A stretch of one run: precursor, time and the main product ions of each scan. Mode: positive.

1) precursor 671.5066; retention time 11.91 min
HIGH (over 50%): 671.5065 | LOW (up to 15%): 669.4601, 669.9635

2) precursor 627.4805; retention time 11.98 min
HIGH (over 50%): 627.4805

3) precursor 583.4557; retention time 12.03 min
HIGH (over 50%): 583.4557 | LOW (up to 15%): 199.1705, 581.4535

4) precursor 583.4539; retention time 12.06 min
HIGH (over 50%): 583.4547 | LOW (up to 15%): 583.3002

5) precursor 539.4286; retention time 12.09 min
HIGH (over 50%): 539.4277

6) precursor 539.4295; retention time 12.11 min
HIGH (over 50%): 539.4291 | LOW (up to 15%): 471.3423

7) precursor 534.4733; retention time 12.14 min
HIGH (over 50%): 171.1387 | MID (15 to 50%): 199.1689 | LOW (up to 15%): 172.1422, 200.1723

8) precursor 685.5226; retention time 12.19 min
HIGH (over 50%): 685.5214 | LOW (up to 15%): 309.2721

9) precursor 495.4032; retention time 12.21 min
HIGH (over 50%): 495.4028 | LOW (up to 15%): 494.5668, 495.5683

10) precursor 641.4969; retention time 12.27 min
HIGH (over 50%): 641.4963

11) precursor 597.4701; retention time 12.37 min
HIGH (over 50%): 597.4707 | LOW (up to 15%): 142.9390, 307.2640

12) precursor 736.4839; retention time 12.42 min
HIGH (over 50%): 499.3124 | MID (15 to 50%): 500.3169, 517.3210 | LOW (up to 15%): 199.1696, 227.2018, 518.3244

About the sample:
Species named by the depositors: Homo sapiens
Instrument: maXis
Material: child mattress dust
Health: no asthma
Study: Mattress Dust
Keywords: asthma
